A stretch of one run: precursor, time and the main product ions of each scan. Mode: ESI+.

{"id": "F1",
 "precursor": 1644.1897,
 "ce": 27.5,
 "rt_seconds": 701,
 "moz": [146.983, 184.074, 534.216, 625.519, 649.520, 651.539, 675.534, 749.510, 775.530, 799.529, 803.636, 808.584, 858.587, 1530.444],
 "int": [59, 47, 13, 78, 19, 34, 100, 42, 17, 42, 16, 21, 18, 15]}

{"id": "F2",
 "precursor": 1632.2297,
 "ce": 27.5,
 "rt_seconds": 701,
 "moz": [125.000, 146.982, 184.074, 184.098, 198.089, 613.518, 651.537, 675.539, 737.517, 775.520, 776.925, 796.598, 799.532, 1238.106],
 "int": [3, 8, 100, 2, 2, 6, 5, 13, 3, 3, 2, 4, 5, 2]}

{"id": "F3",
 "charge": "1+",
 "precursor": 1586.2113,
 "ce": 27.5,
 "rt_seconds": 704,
 "moz": [125.000, 184.074, 185.077],
 "int": [3, 100, 5]}

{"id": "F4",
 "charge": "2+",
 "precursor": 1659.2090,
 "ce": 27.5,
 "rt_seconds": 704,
 "moz": [629.553, 651.535, 652.538, 653.550, 675.534, 676.538, 775.527, 776.531, 799.528, 800.530, 834.601, 835.604, 858.600, 859.607],
 "int": [18, 100, 40, 13, 56, 22, 71, 32, 30, 17, 88, 46, 32, 16]}

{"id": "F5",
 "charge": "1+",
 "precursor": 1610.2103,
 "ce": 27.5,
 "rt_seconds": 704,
 "moz": [125.000, 146.982, 184.074, 198.090, 651.528, 775.533, 836.630],
 "int": [3, 4, 100, 2, 3, 2, 2]}

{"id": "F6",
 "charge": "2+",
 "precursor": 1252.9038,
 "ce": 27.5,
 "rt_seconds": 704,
 "moz": [629.550, 651.535, 652.537, 653.558, 675.535, 676.537, 775.528, 776.529, 799.526, 800.533, 834.601, 835.600, 858.601, 859.609],
 "int": [19, 100, 24, 6, 64, 22, 56, 17, 33, 11, 59, 15, 27, 11]}

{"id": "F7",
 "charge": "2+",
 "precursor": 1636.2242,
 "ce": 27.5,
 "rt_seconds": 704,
 "moz": [528.348, 629.558, 651.534, 652.538, 675.539, 775.526, 776.532, 799.530, 812.616, 813.625, 834.601, 835.608, 836.614, 858.603],
 "int": [16, 16, 100, 43, 19, 68, 31, 13, 44, 23, 83, 42, 20, 14]}

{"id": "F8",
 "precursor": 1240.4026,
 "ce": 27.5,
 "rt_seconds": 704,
 "moz": [86.097, 91.949, 91.955, 95.086, 146.982, 625.517, 629.554, 651.534, 652.537, 675.529, 676.537, 775.525, 776.529, 834.603],
 "int": [31, 13, 10, 4, 83, 7, 21, 100, 11, 9, 7, 33, 7, 29]}

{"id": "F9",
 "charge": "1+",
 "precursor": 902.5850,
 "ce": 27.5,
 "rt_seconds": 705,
 "moz": [68.897, 86.097, 91.952, 146.982, 475.702, 491.254, 507.083, 629.550, 651.535, 711.667, 775.526, 834.603, 845.157],
 "int": [3, 37, 32, 88, 4, 4, 4, 21, 100, 3, 41, 21, 4]}

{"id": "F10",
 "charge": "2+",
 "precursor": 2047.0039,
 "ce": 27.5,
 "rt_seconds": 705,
 "moz": [613.520, 629.554, 651.534, 652.540, 675.533, 775.526, 776.532, 796.581, 799.525, 834.601, 835.606, 836.613, 858.601, 859.605],
 "int": [16, 14, 85, 35, 36, 64, 34, 22, 20, 100, 49, 17, 27, 16]}

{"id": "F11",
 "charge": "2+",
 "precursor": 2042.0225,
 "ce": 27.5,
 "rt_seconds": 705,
 "moz": [629.548, 651.534, 652.536, 675.535, 775.527, 776.533, 799.527, 812.619, 813.621, 834.602, 835.603, 836.615, 858.601, 859.605],
 "int": [10, 94, 40, 16, 61, 34, 12, 41, 15, 100, 54, 19, 13, 10]}

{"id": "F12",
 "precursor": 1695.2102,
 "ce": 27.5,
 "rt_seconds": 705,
 "moz": [146.983, 198.090, 507.163, 651.537, 653.551, 675.535, 676.536, 799.528, 800.536, 858.599, 859.601, 1083.216, 1119.374, 1252.064],
 "int": [28, 7, 9, 11, 14, 100, 40, 41, 20, 11, 11, 7, 7, 8]}

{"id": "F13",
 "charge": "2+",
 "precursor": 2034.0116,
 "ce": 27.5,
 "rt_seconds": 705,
 "moz": [613.521, 625.521, 629.553, 651.534, 652.538, 737.515, 775.527, 776.528, 796.587, 808.588, 834.602, 835.602, 836.606, 858.599],
 "int": [13, 11, 16, 68, 27, 10, 52, 26, 19, 10, 100, 34, 10, 11]}

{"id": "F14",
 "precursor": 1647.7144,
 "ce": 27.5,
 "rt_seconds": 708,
 "moz": [146.982, 184.074, 198.090, 629.552, 630.555, 651.535, 652.538, 653.541, 675.532, 775.527, 776.531, 834.601, 835.605, 836.615],
 "int": [48, 100, 9, 17, 11, 86, 61, 4, 3, 37, 31, 29, 27, 4]}

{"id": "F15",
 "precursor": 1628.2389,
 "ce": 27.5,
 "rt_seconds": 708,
 "moz": [125.000, 146.982, 184.074, 185.078, 186.078, 198.089, 629.556, 651.534, 652.538, 775.534, 776.532, 813.623, 834.602, 835.598],
 "int": [3, 8, 100, 16, 8, 3, 4, 12, 3, 3, 2, 2, 4, 3]}

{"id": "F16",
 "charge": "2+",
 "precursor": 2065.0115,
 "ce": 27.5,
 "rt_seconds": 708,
 "moz": [629.552, 651.535, 652.537, 675.536, 676.539, 775.527, 776.530, 799.528, 800.534, 808.589, 834.601, 835.603, 858.598, 859.606],
 "int": [14, 88, 25, 26, 11, 55, 21, 23, 9, 6, 100, 37, 25, 9]}

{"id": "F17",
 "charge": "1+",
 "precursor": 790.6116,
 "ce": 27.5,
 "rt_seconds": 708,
 "moz": [86.097, 91.952, 184.074, 185.078, 186.079],
 "int": [4, 4, 100, 3, 2]}

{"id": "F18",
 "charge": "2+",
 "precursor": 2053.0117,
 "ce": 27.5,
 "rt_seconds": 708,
 "moz": [629.551, 651.535, 652.538, 675.532, 676.541, 775.527, 776.532, 799.531, 808.591, 834.601, 835.604, 836.604, 858.600, 1646.215],
 "int": [12, 93, 29, 11, 8, 63, 24, 10, 9, 100, 38, 10, 11, 9]}

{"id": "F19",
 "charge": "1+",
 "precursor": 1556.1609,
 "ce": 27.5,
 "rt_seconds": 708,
 "moz": [125.000, 146.982, 184.074, 812.609],
 "int": [2, 2, 100, 4]}

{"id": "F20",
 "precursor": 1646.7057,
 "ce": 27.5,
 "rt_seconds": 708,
 "moz": [146.982, 184.074, 198.090, 491.255, 629.552, 630.556, 651.534, 652.537, 675.533, 775.526, 776.531, 834.601, 835.605],
 "int": [40, 9, 6, 4, 20, 3, 100, 12, 2, 43, 7, 40, 6]}

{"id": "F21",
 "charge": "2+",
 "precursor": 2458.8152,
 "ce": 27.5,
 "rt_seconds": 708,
 "moz": [629.554, 651.534, 652.539, 675.536, 775.528, 776.528, 808.588, 809.583, 834.599, 835.603, 836.611, 859.606, 1646.198, 2965.621],
 "int": [7, 74, 21, 8, 67, 22, 11, 7, 100, 37, 10, 7, 7, 7]}

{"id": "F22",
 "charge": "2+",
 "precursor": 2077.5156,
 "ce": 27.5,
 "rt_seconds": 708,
 "moz": [629.553, 651.535, 652.536, 675.533, 676.541, 775.527, 776.531, 799.525, 800.539, 834.600, 835.606, 836.608, 858.601, 859.600],
 "int": [16, 100, 28, 67, 29, 75, 27, 44, 21, 98, 52, 16, 60, 26]}

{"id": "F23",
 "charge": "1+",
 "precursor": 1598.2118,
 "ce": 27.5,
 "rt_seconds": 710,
 "moz": [125.000, 184.074, 185.077, 198.090],
 "int": [4, 100, 6, 2]}

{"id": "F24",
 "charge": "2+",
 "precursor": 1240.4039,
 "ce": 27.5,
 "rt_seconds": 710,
 "moz": [198.090, 491.257, 629.554, 630.557, 651.535, 652.537, 653.544, 675.541, 775.527, 776.529, 834.601, 835.604],
 "int": [2, 4, 19, 5, 100, 32, 3, 4, 55, 17, 62, 24]}

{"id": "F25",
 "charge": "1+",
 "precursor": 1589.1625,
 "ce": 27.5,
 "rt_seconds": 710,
 "moz": [125.000, 184.074, 185.077],
 "int": [4, 100, 9]}

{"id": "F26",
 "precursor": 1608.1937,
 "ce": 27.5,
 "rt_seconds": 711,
 "moz": [146.982, 150.048, 184.074, 185.077, 198.089, 284.434, 591.541, 613.516, 629.555, 651.533, 737.509, 775.529, 796.589, 834.600],
 "int": [39, 3, 100, 6, 8, 4, 12, 30, 7, 44, 22, 23, 18, 18]}

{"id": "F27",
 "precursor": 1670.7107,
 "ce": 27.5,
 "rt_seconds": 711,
 "moz": [146.982, 198.089, 629.553, 651.535, 652.543, 653.551, 675.534, 676.536, 775.528, 776.532, 799.529, 800.534, 834.599, 858.602],
 "int": [44, 8, 15, 82, 10, 15, 100, 10, 37, 5, 34, 5, 28, 21]}

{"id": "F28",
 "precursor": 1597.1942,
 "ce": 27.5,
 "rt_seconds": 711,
 "moz": [120.243, 125.000, 144.362, 146.982, 179.144, 182.220, 184.074, 185.077, 231.825, 321.033, 384.396, 506.758, 651.541, 1383.289],
 "int": [3, 5, 3, 8, 3, 3, 100, 5, 5, 5, 4, 10, 7, 7]}

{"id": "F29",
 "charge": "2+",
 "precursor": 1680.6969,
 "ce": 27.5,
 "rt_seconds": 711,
 "moz": [467.044, 629.550, 651.535, 652.540, 675.536, 775.526, 776.531, 834.600, 835.603, 1031.391, 1031.594, 1503.600, 1832.227, 2174.824],
 "int": [7, 10, 79, 26, 12, 61, 21, 100, 31, 9, 8, 7, 8, 8]}

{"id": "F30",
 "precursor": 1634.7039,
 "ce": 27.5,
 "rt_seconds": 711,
 "moz": [146.982, 184.074, 625.521, 629.555, 639.540, 651.534, 652.538, 653.547, 675.536, 676.540, 775.527, 799.539, 834.596, 835.603],
 "int": [48, 100, 11, 16, 13, 62, 31, 9, 25, 9, 29, 8, 25, 13]}

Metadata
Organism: Mus musculus
MS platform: Thermo Q Exactive Orbitrap
Treatment: dimethyl fumarate
Material: blood plasma
Medium: linoleic acid-enriched diet
This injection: diet: LA; sample source: Plasma; chromatography: Reversed phase; Thermo Acclaim C30 (150 x 2.1mm,3um)
Title: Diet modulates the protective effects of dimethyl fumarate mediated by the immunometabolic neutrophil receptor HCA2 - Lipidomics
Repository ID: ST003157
